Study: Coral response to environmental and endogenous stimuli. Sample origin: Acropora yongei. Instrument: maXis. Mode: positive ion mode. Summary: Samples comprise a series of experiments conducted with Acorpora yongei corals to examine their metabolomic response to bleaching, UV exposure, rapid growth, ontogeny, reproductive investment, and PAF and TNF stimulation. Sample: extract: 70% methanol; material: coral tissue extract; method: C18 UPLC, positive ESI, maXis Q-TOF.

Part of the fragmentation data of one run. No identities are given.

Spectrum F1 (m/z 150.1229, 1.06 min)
94.0765 | 6.8; 103.0525 | 7.3; 115.0013 | 8.3; 116.9298 | 16.5; 116.9686 | 12.2; 117.0591 | 8.0; 119.0723 | 9.2; 120.0799 | 20.5; 121.0896 | 9.7; 121.9452 | 7.3; 122.0156 | 11.3; 134.0957 | 58.2; 134.9442 | 6.6; 135.1042 | 100.0; 135.9727 | 10.6; 136.1065 | 27.8; 137.0423 | 5.6; 138.0880 | 8.7

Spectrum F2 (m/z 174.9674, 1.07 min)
88.9536 | 15.5; 99.9527 | 12.3; 116.9299 | 13.4; 120.9294 | 12.6; 120.9549 | 13.6; 122.9498 | 31.5; 134.9442 | 11.0; 134.9974 | 16.0; 137.9641 | 12.6; 138.9534 | 14.7; 139.9559 | 12.8; 140.9585 | 26.2; 150.9591 | 11.0; 153.9422 | 9.6; 156.9613 | 100.0; 158.9731 | 13.6; 166.9550 | 9.9; 172.9743 | 16.8

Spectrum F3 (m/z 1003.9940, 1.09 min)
157.0868 | 10.7; 703.0593 | 7.7; 756.9559 | 12.9; 768.9174 | 4.8; 791.7109 | 5.9; 867.6707 | 2.5; 932.3853 | 4.8; 940.2472 | 9.8; 943.9943 | 100.0; 944.1691 | 5.9; 944.8297 | 5.9; 944.9958 | 25.4; 945.3497 | 5.4; 945.9800 | 6.6; 946.4269 | 5.9; 948.8285 | 5.2; 956.9254 | 6.3; 983.4625 | 8.8

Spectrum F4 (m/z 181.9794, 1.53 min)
88.9555 | 20.4; 97.9680 | 15.8; 97.9795 | 13.2; 101.9519 | 31.0; 115.9742 | 18.1; 116.9289 | 15.8; 116.9665 | 12.6; 121.9804 | 17.0; 124.9719 | 16.4; 133.9762 | 16.7; 134.9423 | 100.0; 140.9570 | 18.1; 142.9834 | 18.7; 152.9561 | 22.4; 169.8917 | 14.9; 170.9725 | 21.6; 176.8963 | 12.4; 178.9253 | 18.7

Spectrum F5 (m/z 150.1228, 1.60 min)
90.9791 | 7.7; 92.0491 | 9.8; 107.0741 | 8.6; 120.0798 | 31.2; 122.0925 | 7.9; 124.9769 | 15.5; 134.0954 | 66.5; 134.9432 | 9.1; 135.1047 | 100.0; 136.1050 | 5.1; 136.1700 | 3.0

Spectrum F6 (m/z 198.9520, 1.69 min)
96.9374 | 19.7; 115.9784 | 20.1; 120.9556 | 25.8; 121.9408 | 21.1; 122.9491 | 18.1; 131.9760 | 44.5; 133.1033 | 26.1; 134.9423 | 24.4; 138.9194 | 23.4; 138.9494 | 29.8; 140.9603 | 100.0; 150.0484 | 16.7; 150.9591 | 20.7; 152.9495 | 36.5; 156.9633 | 76.9; 158.9649 | 40.1; 174.9721 | 44.8; 175.9680 | 19.7

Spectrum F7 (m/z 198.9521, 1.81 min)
96.9374 | 21.2; 115.9838 | 27.1; 120.9560 | 25.0; 122.9465 | 44.1; 128.9392 | 23.3; 134.9396 | 40.3; 138.9526 | 88.6; 139.9537 | 23.7; 140.9605 | 95.4; 150.9542 | 22.9; 153.9548 | 29.7; 156.9658 | 41.1; 158.9698 | 69.5; 174.9753 | 50.4; 176.9808 | 100.0; 177.9739 | 20.3; 192.9879 | 22.9; 194.9864 | 26.7

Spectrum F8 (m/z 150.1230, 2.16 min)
104.0062 | 14.9; 106.0622 | 12.2; 116.9320 | 10.1; 119.0711 | 12.8; 120.0796 | 75.6; 122.0991 | 18.3; 133.0919 | 17.4; 134.0976 | 86.9; 134.9410 | 22.3; 135.1043 | 100.0; 136.1105 | 30.2; 136.8606 | 12.5; 136.9375 | 15.6; 150.1254 | 35.7

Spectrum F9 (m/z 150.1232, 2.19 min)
106.0663 | 9.1; 120.0821 | 38.5; 134.0953 | 69.7; 134.9447 | 13.3; 135.1041 | 100.0; 136.1084 | 10.5

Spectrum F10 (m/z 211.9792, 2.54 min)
97.9610 | 20.1; 115.9694 | 57.0; 116.9277 | 20.6; 124.9747 | 17.4; 125.9690 | 22.7; 133.9795 | 100.0; 135.9471 | 16.3; 142.9842 | 52.6; 143.9417 | 23.3; 154.9563 | 19.2; 158.9706 | 20.1; 163.9701 | 17.4; 169.9384 | 21.2; 187.0678 | 18.3; 190.9970 | 17.7; 191.0217 | 17.4; 195.0365 | 17.7; 195.9102 | 19.5

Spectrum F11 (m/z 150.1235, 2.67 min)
92.9007 | 4.4; 94.0726 | 6.0; 96.9394 | 5.5; 104.0489 | 4.9; 105.0521 | 4.3; 107.0658 | 5.6; 108.0772 | 6.1; 118.0611 | 6.0; 118.0798 | 5.9; 120.0810 | 11.6; 121.0874 | 5.8; 122.0200 | 4.3; 123.1040 | 7.1; 134.0968 | 44.0; 134.9396 | 6.0; 135.1047 | 100.0; 136.1100 | 8.6; 137.1099 | 6.8

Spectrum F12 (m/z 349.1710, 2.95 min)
97.9926 | 69.0; 136.9515 | 57.7; 169.0679 | 63.4; 186.9209 | 63.4; 186.9754 | 76.0; 188.0846 | 100.0; 190.8898 | 78.8; 195.9048 | 73.2; 198.1339 | 59.2; 207.9193 | 83.1; 212.9223 | 59.2; 215.9444 | 56.3; 251.8517 | 81.7; 256.1781 | 64.8; 263.1370 | 74.6; 265.9304 | 94.4; 269.9078 | 78.8; 294.8638 | 76.0

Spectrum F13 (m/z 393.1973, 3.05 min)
143.0810 | 37.0; 146.0073 | 34.4; 149.0234 | 100.0; 156.9471 | 35.1; 159.1137 | 35.7; 213.8874 | 42.9; 260.9109 | 44.2; 279.8902 | 60.4; 281.9169 | 40.9; 292.9053 | 33.1; 296.9246 | 33.8; 303.9026 | 37.0; 311.8854 | 39.6; 328.8648 | 37.6; 352.8879 | 41.5; 355.8889 | 40.3; 357.9191 | 33.8; 359.8872 | 59.1

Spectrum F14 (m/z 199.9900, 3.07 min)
101.9497 | 17.9; 116.9299 | 17.9; 122.9488 | 33.8; 123.9511 | 16.6; 130.9652 | 19.9; 137.9734 | 19.5; 138.9588 | 29.2; 139.9512 | 18.5; 140.9576 | 44.0; 141.9657 | 19.9; 144.9990 | 19.5; 150.9555 | 20.9; 156.9624 | 66.9; 158.9690 | 100.0; 168.9617 | 16.2; 174.9746 | 58.3; 176.9833 | 19.5; 178.9829 | 17.9

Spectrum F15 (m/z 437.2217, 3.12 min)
110.0695 | 72.8; 111.0929 | 90.0; 113.0650 | 81.4; 117.9933 | 92.8; 184.1180 | 75.7; 213.9863 | 75.7; 219.0406 | 84.3; 297.1302 | 77.2; 310.8739 | 97.2; 317.9172 | 85.7; 319.3169 | 81.4; 322.1754 | 80.0; 327.1454 | 88.6; 331.6786 | 81.4; 331.7076 | 78.6; 331.8344 | 82.8; 343.8948 | 100.0; 350.9241 | 77.2

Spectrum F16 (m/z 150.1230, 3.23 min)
94.0669 | 6.5; 95.0655 | 6.1; 95.1024 | 6.6; 104.0124 | 5.7; 104.0489 | 5.3; 105.0338 | 4.5; 107.0693 | 6.4; 108.0845 | 5.3; 116.9300 | 6.1; 117.0548 | 6.2; 119.0712 | 4.8; 120.0833 | 17.1; 122.1036 | 7.9; 132.0768 | 5.5; 133.0919 | 5.3; 134.0967 | 46.4; 135.1049 | 100.0; 136.1109 | 13.0

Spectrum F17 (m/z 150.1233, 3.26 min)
90.9773 | 4.6; 94.0630 | 6.1; 104.0104 | 6.6; 106.0654 | 6.4; 107.0752 | 6.6; 107.0917 | 5.1; 115.0567 | 4.8; 118.0669 | 5.2; 120.0820 | 13.3; 121.0897 | 5.7; 122.0978 | 5.9; 133.0874 | 6.7; 134.0968 | 54.5; 134.9419 | 6.3; 135.0299 | 5.5; 135.1038 | 100.0; 136.1069 | 21.2; 137.0238 | 7.5

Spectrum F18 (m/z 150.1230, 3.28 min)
91.0532 | 7.6; 93.0696 | 9.9; 95.0772 | 6.1; 105.0542 | 12.9; 107.0718 | 5.9; 108.0576 | 8.0; 108.9075 | 4.6; 110.9734 | 5.3; 115.0545 | 6.8; 116.9313 | 5.1; 119.0702 | 5.5; 120.0812 | 19.8; 121.0851 | 6.4; 134.0968 | 54.4; 134.9420 | 6.4; 135.1041 | 100.0; 136.1074 | 11.8; 137.1123 | 5.6

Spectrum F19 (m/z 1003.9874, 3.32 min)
476.8334 | 22.0; 540.0037 | 15.1; 582.4810 | 16.8; 682.8951 | 12.7; 685.3260 | 21.3; 730.1379 | 18.6; 740.7053 | 19.6; 760.2173 | 15.8; 783.9009 | 8.9; 790.9039 | 14.8; 884.5870 | 11.0; 888.7768 | 11.0; 890.6824 | 12.4; 943.1971 | 8.6; 943.9872 | 100.0; 944.1141 | 12.0; 944.9564 | 9.3; 944.9967 | 44.3

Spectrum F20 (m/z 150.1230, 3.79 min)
89.8946 | 4.6; 91.0522 | 4.1; 94.0668 | 5.4; 104.0488 | 4.7; 105.0561 | 3.9; 106.0658 | 17.5; 107.0712 | 4.5; 107.0936 | 4.9; 108.0815 | 5.3; 116.9324 | 4.6; 117.0698 | 4.9; 119.0810 | 3.7; 120.0811 | 27.4; 122.0960 | 4.9; 134.0970 | 41.4; 135.1041 | 100.0; 136.1084 | 13.9; 148.1117 | 4.2

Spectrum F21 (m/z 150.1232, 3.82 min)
50.0230 | 5.5; 94.0649 | 4.8; 105.0582 | 4.4; 107.0751 | 4.4; 107.9231 | 4.1; 116.0556 | 3.2; 118.0639 | 5.5; 119.0745 | 9.2; 119.8837 | 5.2; 120.0787 | 11.7; 121.0838 | 9.4; 122.0353 | 3.3; 134.0955 | 49.3; 134.9419 | 3.8; 135.1032 | 100.0; 136.1069 | 17.6; 137.1122 | 4.9; 148.1142 | 3.5

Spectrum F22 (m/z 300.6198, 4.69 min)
97.1022 | 34.8; 105.0680 | 51.8; 127.9896 | 31.8; 181.0845 | 36.8; 195.0589 | 34.3; 196.0920 | 33.8; 207.0034 | 33.8; 207.0959 | 32.3; 208.1059 | 33.8; 209.1177 | 31.8; 216.0848 | 31.8; 226.1220 | 52.7; 235.1249 | 42.8; 244.1307 | 92.0; 253.1367 | 100.0; 262.1453 | 33.3; 264.1452 | 34.3; 294.1227 | 34.3

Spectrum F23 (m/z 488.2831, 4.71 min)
131.0882 | 10.4; 179.0788 | 11.9; 212.1214 | 10.9; 213.1761 | 10.5; 227.1795 | 14.9; 244.1824 | 10.4; 252.1580 | 10.4; 319.1142 | 11.0; 337.2554 | 15.9; 339.1211 | 10.5; 412.2401 | 10.0; 412.2843 | 16.6; 413.2671 | 58.5; 414.2618 | 16.1; 443.2115 | 10.9; 452.2664 | 16.6; 470.2861 | 100.0; 471.2856 | 22.9

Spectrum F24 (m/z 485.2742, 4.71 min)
159.0810 | 14.4; 198.0946 | 15.4; 224.1063 | 15.1; 229.1696 | 17.7; 276.1788 | 15.4; 302.1669 | 14.6; 338.2605 | 18.8; 359.2154 | 16.2; 376.3896 | 14.6; 380.6837 | 14.9; 386.6636 | 17.7; 412.2870 | 100.0; 413.2927 | 35.5; 430.2940 | 99.0; 431.3045 | 21.2; 470.2807 | 15.9; 483.2483 | 31.9; 483.2931 | 23.8

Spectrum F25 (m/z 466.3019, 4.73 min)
105.0705 | 21.4; 147.1206 | 21.2; 158.0830 | 17.1; 171.1154 | 15.7; 209.1332 | 12.9; 212.1243 | 13.3; 213.1641 | 35.8; 225.1624 | 19.2; 227.1417 | 42.6; 227.1785 | 30.5; 229.1625 | 12.6; 252.1549 | 17.3; 255.1699 | 16.1; 319.2409 | 36.4; 337.2527 | 66.7; 338.2560 | 21.2; 412.2837 | 100.0; 413.2875 | 25.4

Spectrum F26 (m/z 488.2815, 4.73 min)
141.0127 | 47.6; 212.0374 | 48.5; 253.1482 | 67.0; 292.9079 | 47.6; 315.8885 | 66.0; 324.9247 | 55.3; 327.0159 | 48.5; 353.3815 | 63.1; 370.8388 | 60.2; 384.3854 | 54.3; 408.3419 | 52.4; 411.3920 | 57.3; 413.2635 | 100.0; 419.1828 | 50.5; 428.8376 | 69.9; 470.2849 | 86.4; 472.2951 | 52.4; 483.8951 | 68.9

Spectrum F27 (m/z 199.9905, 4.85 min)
101.9504 | 15.1; 115.9764 | 16.0; 116.9354 | 28.5; 120.9521 | 31.8; 122.9495 | 79.0; 123.0753 | 16.3; 128.9528 | 13.6; 129.9900 | 15.1; 134.9431 | 30.0; 138.9549 | 30.0; 140.9613 | 100.0; 141.9620 | 14.8; 150.9494 | 33.8; 152.9535 | 14.5; 156.9641 | 15.7; 158.9696 | 82.5; 176.9803 | 94.7; 192.9881 | 15.4

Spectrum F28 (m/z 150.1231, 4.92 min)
91.0551 | 3.1; 91.0684 | 2.5; 92.0453 | 2.9; 94.0650 | 3.0; 95.0714 | 3.2; 103.0531 | 3.4; 107.0739 | 3.6; 108.0784 | 3.4; 116.9309 | 4.9; 119.0702 | 3.4; 120.0805 | 24.6; 121.0905 | 3.2; 134.0974 | 47.9; 134.9451 | 2.7; 135.1042 | 100.0; 135.1342 | 3.0; 136.1059 | 8.4; 137.1170 | 2.9

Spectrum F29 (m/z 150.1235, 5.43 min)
91.0570 | 2.3; 94.0707 | 2.1; 105.0634 | 2.2; 106.0672 | 3.4; 107.0701 | 4.0; 107.0895 | 2.5; 115.0587 | 2.1; 116.9493 | 2.4; 120.0816 | 17.4; 122.0949 | 2.0; 126.0852 | 2.6; 132.0809 | 6.1; 134.0968 | 40.0; 135.1039 | 100.0; 135.1316 | 4.0; 136.1089 | 9.6; 148.1107 | 2.1; 150.1275 | 15.0

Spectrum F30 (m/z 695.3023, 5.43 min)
97.0688 | 54.3; 135.0021 | 56.6; 151.0374 | 51.9; 241.1937 | 55.8; 250.1113 | 46.5; 351.2523 | 46.5; 356.1442 | 100.0; 357.1649 | 48.1; 365.1162 | 53.5; 437.2863 | 38.8; 488.3225 | 56.6; 515.7663 | 38.8; 526.8260 | 41.1; 542.8655 | 50.4; 551.2161 | 48.9; 565.8290 | 43.4; 688.1787 | 42.6; 693.7186 | 42.6

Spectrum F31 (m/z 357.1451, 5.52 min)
112.9943 | 29.9; 146.0281 | 22.4; 147.0280 | 41.7; 156.0360 | 100.0; 158.9995 | 22.4; 191.0240 | 29.0; 195.1014 | 42.1; 207.0306 | 31.5; 219.0555 | 54.5; 228.0567 | 55.1; 276.1327 | 58.0; 277.1385 | 27.4; 277.2206 | 26.5; 293.0518 | 48.9; 294.0622 | 33.6; 311.0677 | 34.9; 315.1631 | 29.3; 319.1321 | 22.4

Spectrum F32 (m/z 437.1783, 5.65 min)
98.9761 | 78.3; 137.0563 | 68.1; 138.0974 | 63.7; 165.0856 | 72.5; 169.0134 | 100.0; 179.1427 | 60.9; 185.0156 | 85.5; 264.8700 | 63.7; 267.1096 | 66.7; 303.1227 | 75.4; 307.2318 | 86.9; 334.2213 | 63.7; 336.8635 | 86.9; 339.3446 | 71.0; 347.2021 | 95.7; 361.2475 | 60.9; 374.2382 | 72.5; 381.8300 | 63.7

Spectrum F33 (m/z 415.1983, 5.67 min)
91.0550 | 4.4; 99.0415 | 4.6; 104.0611 | 4.3; 107.0853 | 4.7; 119.0864 | 100.0; 120.0911 | 10.8; 133.0677 | 4.6; 135.0808 | 12.7; 137.0842 | 4.2; 163.1073 | 4.4; 187.1113 | 4.7; 189.0163 | 4.5; 195.1032 | 4.3; 207.0993 | 4.7; 246.1268 | 5.7; 292.8984 | 4.7; 306.9039 | 5.2; 372.8765 | 4.5

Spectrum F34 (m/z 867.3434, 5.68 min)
158.9655 | 7.5; 235.1371 | 6.8; 345.1618 | 4.5; 437.2444 | 6.9; 451.3346 | 5.8; 453.1678 | 100.0; 454.1720 | 54.5; 454.2436 | 7.2; 455.0502 | 8.0; 455.1655 | 29.3; 553.2549 | 7.1; 602.2620 | 5.3; 602.7309 | 5.2; 656.7816 | 6.1; 664.2491 | 6.1; 707.3821 | 5.9; 718.7228 | 5.9; 797.2069 | 7.1

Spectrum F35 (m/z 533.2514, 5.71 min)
185.0426 | 61.1; 203.0579 | 70.1; 279.1201 | 66.2; 295.1574 | 63.7; 331.1966 | 57.2; 347.1353 | 72.8; 349.2371 | 78.0; 371.2066 | 57.2; 378.1599 | 59.7; 385.2402 | 61.1; 391.9133 | 59.7; 395.1190 | 62.4; 396.2076 | 62.4; 396.7862 | 57.2; 403.8580 | 64.9; 437.1944 | 62.4; 475.2655 | 100.0; 491.2467 | 61.1

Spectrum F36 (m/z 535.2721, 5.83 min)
104.1051 | 100.0; 104.1260 | 34.8; 119.0831 | 28.9; 129.0499 | 33.2; 157.0891 | 31.0; 187.0895 | 35.3; 219.1378 | 31.0; 262.9204 | 59.9; 277.1798 | 33.2; 280.1618 | 31.0; 293.1163 | 31.0; 329.2400 | 28.3; 365.8198 | 41.2; 407.9959 | 42.8; 413.2709 | 28.3; 433.4946 | 32.6; 461.2651 | 29.4; 533.2623 | 69.0

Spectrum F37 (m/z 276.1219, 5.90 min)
102.0147 | 20.0; 112.9919 | 20.3; 125.0171 | 17.3; 131.0025 | 100.0; 133.1264 | 18.1; 142.0616 | 17.3; 149.0145 | 28.6; 156.0355 | 42.2; 181.9265 | 17.8; 185.0076 | 20.3; 185.9780 | 18.7; 191.0225 | 23.5; 194.1344 | 18.7; 200.9621 | 18.7; 201.0057 | 18.1; 201.0637 | 17.8; 217.0366 | 18.4; 239.9329 | 17.6

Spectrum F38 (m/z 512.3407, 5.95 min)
104.1064 | 100.0; 123.0422 | 33.0; 132.1042 | 50.2; 161.1309 | 25.7; 167.0399 | 29.3; 179.1028 | 24.6; 220.1437 | 26.2; 231.2139 | 26.7; 235.0578 | 29.3; 267.1194 | 24.6; 268.9799 | 35.6; 313.8743 | 28.8; 323.1478 | 28.8; 337.9896 | 30.4; 339.0368 | 26.2; 351.0285 | 34.6; 388.6895 | 25.1; 426.8082 | 28.3

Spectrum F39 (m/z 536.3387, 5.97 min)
104.1063 | 100.0; 132.1039 | 23.0; 134.9884 | 23.0; 138.0672 | 23.5; 138.0976 | 23.0; 151.0156 | 25.8; 181.0445 | 24.9; 223.0651 | 25.3; 281.1391 | 29.0; 292.9295 | 30.9; 296.9832 | 26.3; 309.1643 | 24.9; 310.1554 | 24.0; 382.8696 | 24.4; 450.8492 | 25.3; 476.8642 | 23.5; 518.2829 | 26.7; 534.2848 | 25.3

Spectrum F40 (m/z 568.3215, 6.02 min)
99.0852 | 8.3; 124.9993 | 8.8; 157.1019 | 7.9; 184.0734 | 100.0; 184.1344 | 9.5; 185.0662 | 8.0; 254.1469 | 11.5; 264.1292 | 7.7; 275.1581 | 8.5; 289.1405 | 8.6; 316.9957 | 8.6; 322.2115 | 7.7; 341.1512 | 9.2; 351.1781 | 7.4; 390.2531 | 9.1; 451.1915 | 8.2; 484.8110 | 10.6; 509.3463 | 7.9

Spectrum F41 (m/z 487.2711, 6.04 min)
107.9709 | 89.6; 174.1071 | 64.2; 174.9485 | 94.1; 208.9626 | 79.1; 221.0899 | 73.1; 253.1137 | 71.7; 276.8875 | 100.0; 280.1224 | 76.1; 282.0743 | 73.1; 301.1753 | 80.6; 304.1702 | 74.7; 304.2431 | 91.1; 325.2374 | 76.1; 370.1881 | 70.2; 377.8434 | 70.2; 388.0468 | 68.7; 410.8519 | 65.7; 428.8561 | 85.1

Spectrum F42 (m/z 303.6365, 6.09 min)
104.1092 | 48.7; 125.0015 | 54.9; 166.0692 | 60.4; 177.0633 | 57.7; 179.1136 | 52.2; 180.9583 | 50.4; 184.0729 | 100.0; 184.9346 | 51.4; 201.0525 | 53.2; 212.2391 | 73.9; 216.0468 | 51.4; 225.0221 | 61.3; 226.0234 | 50.4; 236.9787 | 49.6; 240.0979 | 95.5; 269.9145 | 54.1; 274.1126 | 71.2; 279.1172 | 50.4

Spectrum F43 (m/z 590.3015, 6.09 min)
104.1085 | 29.3; 122.0795 | 13.6; 146.9783 | 12.6; 265.1522 | 12.3; 286.8776 | 13.6; 307.1659 | 20.3; 335.1967 | 12.3; 349.1893 | 13.1; 370.9656 | 14.5; 385.2624 | 12.8; 407.2532 | 15.0; 412.1556 | 17.2; 418.8410 | 16.9; 492.8366 | 15.3; 531.2472 | 100.0; 532.2481 | 34.4; 532.6942 | 13.3; 539.1627 | 14.5

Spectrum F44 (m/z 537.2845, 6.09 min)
104.1058 | 79.7; 105.1134 | 75.4; 111.0762 | 92.7; 163.0732 | 82.6; 165.0552 | 81.2; 171.1054 | 100.0; 185.0320 | 78.2; 209.0718 | 89.8; 217.1276 | 68.1; 235.1313 | 82.6; 276.8708 | 97.1; 293.1134 | 73.9; 295.1476 | 68.1; 335.1898 | 94.2; 344.8665 | 82.6; 419.3136 | 71.0; 479.3184 | 73.9; 491.3091 | 76.8

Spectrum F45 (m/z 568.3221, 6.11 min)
104.1067 | 42.3; 123.0798 | 9.3; 125.0043 | 10.0; 158.9682 | 9.3; 175.1115 | 10.4; 178.1054 | 10.6; 184.0739 | 100.0; 185.0766 | 23.2; 195.0644 | 8.4; 217.1627 | 9.4; 258.1155 | 8.4; 331.2259 | 8.7; 335.1674 | 8.8; 393.2583 | 8.1; 490.3433 | 10.4; 492.2534 | 8.1; 495.2915 | 11.3; 550.3284 | 16.8

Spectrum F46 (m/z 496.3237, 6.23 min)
104.1074 | 49.5; 105.1115 | 5.9; 125.0000 | 6.5; 163.0109 | 4.1; 184.0742 | 100.0; 184.1455 | 5.3; 185.0766 | 4.5; 258.1158 | 5.2; 277.1854 | 4.3; 313.2739 | 13.4; 314.2802 | 8.3; 326.0201 | 4.8; 329.1610 | 4.1; 345.2620 | 4.3; 359.1290 | 4.2; 363.2555 | 4.7; 417.2093 | 5.0; 478.3289 | 12.8

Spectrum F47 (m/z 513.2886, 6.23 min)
111.1140 | 31.9; 123.1195 | 38.0; 151.0718 | 33.1; 184.0722 | 31.3; 227.1257 | 30.7; 237.1068 | 31.3; 261.2261 | 37.4; 284.9123 | 32.5; 297.0516 | 38.7; 301.1543 | 38.0; 334.9890 | 33.1; 358.1490 | 42.4; 362.8497 | 33.1; 363.2555 | 31.9; 451.1322 | 31.3; 453.2784 | 100.0; 454.2884 | 37.4; 469.2933 | 43.0

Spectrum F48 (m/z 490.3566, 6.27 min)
104.1077 | 100.0; 105.1114 | 14.7; 117.1128 | 13.8; 132.1039 | 29.3; 135.0043 | 12.0; 178.1106 | 32.8; 193.0487 | 14.2; 194.0510 | 12.7; 212.0981 | 12.7; 220.9328 | 20.4; 261.1100 | 11.8; 279.1633 | 11.8; 311.2493 | 12.0; 337.8759 | 13.6; 401.3142 | 12.7; 410.8630 | 12.9; 422.8904 | 14.7; 431.2723 | 14.7

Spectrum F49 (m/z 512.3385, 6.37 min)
132.0930 | 10.7; 137.0612 | 11.7; 139.1122 | 15.6; 165.0860 | 11.7; 299.1067 | 11.3; 313.2018 | 10.4; 323.2593 | 10.4; 353.1914 | 11.9; 353.2895 | 11.3; 354.2657 | 10.4; 366.2319 | 12.4; 371.8059 | 10.7; 374.8090 | 12.2; 405.8050 | 10.4; 409.2496 | 11.3; 418.8359 | 12.4; 453.2849 | 100.0; 454.2852 | 58.8

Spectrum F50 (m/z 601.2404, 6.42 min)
158.9657 | 87.5; 179.1003 | 76.5; 205.0882 | 75.0; 235.0946 | 75.0; 239.0937 | 87.5; 257.2433 | 70.3; 271.0011 | 82.8; 309.1607 | 84.3; 363.8513 | 89.0; 408.4550 | 100.0; 428.1624 | 71.9; 446.8857 | 89.0; 458.1978 | 85.9; 490.8108 | 76.5; 511.0094 | 71.9; 529.2182 | 78.1; 545.3264 | 73.4; 552.3198 | 76.5

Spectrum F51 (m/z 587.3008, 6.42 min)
107.9667 | 82.7; 123.0445 | 61.4; 180.0684 | 85.4; 189.1287 | 72.0; 192.9440 | 62.7; 237.1436 | 81.4; 238.1099 | 65.4; 309.1047 | 64.0; 337.2403 | 56.0; 386.8362 | 57.3; 402.8553 | 100.0; 435.2664 | 82.7; 443.2665 | 81.4; 444.2391 | 68.0; 483.8167 | 66.7; 524.9142 | 64.0; 544.7920 | 80.0; 585.3525 | 56.0

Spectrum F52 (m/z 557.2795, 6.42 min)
109.0996 | 17.8; 125.1329 | 21.8; 141.0885 | 20.5; 177.0924 | 18.1; 193.0794 | 16.4; 205.1566 | 19.5; 239.2356 | 66.8; 240.2371 | 20.5; 288.9070 | 17.1; 313.1346 | 22.8; 313.2738 | 100.0; 314.2747 | 45.6; 329.2345 | 22.1; 383.1889 | 23.8; 420.9085 | 19.1; 431.3019 | 19.5; 432.9775 | 17.1; 487.1142 | 17.1

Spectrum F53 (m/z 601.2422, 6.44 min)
229.1607 | 79.0; 232.9603 | 75.8; 266.2420 | 88.7; 271.1648 | 69.3; 282.9839 | 67.7; 323.1801 | 85.5; 348.1337 | 80.7; 366.2123 | 100.0; 383.2237 | 79.0; 395.1628 | 67.7; 413.1013 | 71.0; 450.0209 | 79.0; 457.2990 | 71.0; 504.9805 | 66.1; 517.8159 | 72.6; 538.9591 | 69.3; 580.7388 | 69.3; 599.3026 | 95.1

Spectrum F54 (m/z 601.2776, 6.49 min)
278.8811 | 45.0; 279.1537 | 57.0; 300.8849 | 48.0; 323.2267 | 46.0; 329.1357 | 44.0; 346.8798 | 52.0; 357.1253 | 46.0; 387.8857 | 47.0; 388.0425 | 44.0; 424.8290 | 45.0; 428.9326 | 49.0; 447.2642 | 56.0; 447.9210 | 49.0; 456.8439 | 63.0; 492.2755 | 58.0; 503.2960 | 100.0; 538.7606 | 46.0; 599.3161 | 54.0

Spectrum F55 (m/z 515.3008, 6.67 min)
93.0716 | 68.7; 128.9529 | 83.6; 153.1631 | 95.5; 169.0835 | 100.0; 201.0440 | 67.1; 205.0853 | 79.1; 237.1435 | 76.1; 260.9850 | 91.0; 276.0699 | 73.1; 315.1840 | 67.1; 342.8367 | 70.1; 353.2771 | 83.6; 370.8161 | 70.1; 372.1663 | 77.6; 396.3626 | 79.1; 397.2625 | 95.5; 402.8233 | 83.6; 423.7837 | 85.0

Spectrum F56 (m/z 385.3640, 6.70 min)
137.0611 | 11.5; 140.0456 | 13.6; 153.1361 | 17.8; 175.1460 | 17.3; 197.0738 | 14.1; 205.0141 | 14.1; 206.9278 | 13.1; 219.0351 | 13.9; 232.0320 | 12.3; 234.0827 | 11.5; 234.9025 | 14.1; 251.1639 | 15.4; 274.1094 | 11.5; 294.8982 | 12.8; 309.1014 | 17.5; 324.3249 | 100.0; 325.3277 | 11.3; 337.9206 | 15.2

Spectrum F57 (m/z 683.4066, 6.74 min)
108.9595 | 79.2; 226.9548 | 71.4; 343.9173 | 61.0; 361.2517 | 81.8; 371.1611 | 87.0; 380.9676 | 72.7; 393.2387 | 72.7; 407.2050 | 66.2; 477.3162 | 64.9; 520.1602 | 100.0; 529.9784 | 59.7; 537.1810 | 61.0; 552.3291 | 70.1; 554.1681 | 68.8; 554.2016 | 72.7; 572.8289 | 74.0; 622.4091 | 64.9; 681.4089 | 61.0

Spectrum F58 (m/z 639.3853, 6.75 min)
191.1512 | 79.1; 255.1186 | 72.2; 263.1242 | 95.8; 267.1424 | 63.9; 278.8945 | 63.9; 282.8975 | 83.3; 283.0879 | 61.1; 297.2026 | 100.0; 301.1786 | 66.6; 335.2040 | 73.6; 350.8760 | 63.9; 371.1649 | 68.1; 399.8611 | 62.5; 476.3036 | 62.5; 487.1844 | 62.5; 496.7278 | 66.6; 538.1973 | 62.5; 573.3292 | 77.8

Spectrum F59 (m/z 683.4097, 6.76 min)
107.9698 | 87.8; 134.9999 | 66.2; 175.0300 | 62.2; 277.1557 | 64.9; 371.1823 | 70.3; 379.1907 | 70.3; 394.8626 | 77.0; 407.2132 | 71.7; 451.3311 | 71.7; 538.1790 | 59.5; 539.7638 | 81.1; 555.1954 | 100.0; 555.9741 | 62.2; 558.7603 | 66.2; 559.8052 | 64.9; 620.7322 | 64.9; 623.3629 | 67.6; 637.1725 | 79.7

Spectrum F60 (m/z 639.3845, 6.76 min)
169.1586 | 80.5; 184.0858 | 90.3; 194.9312 | 66.7; 235.0886 | 65.2; 255.1187 | 62.5; 283.0612 | 76.4; 292.1670 | 80.5; 301.2083 | 86.1; 318.2265 | 77.8; 319.8795 | 68.1; 324.8928 | 100.0; 335.1859 | 63.9; 353.1837 | 73.6; 390.8509 | 70.8; 423.3129 | 66.7; 526.3425 | 70.8; 554.1589 | 75.0; 554.3048 | 68.1
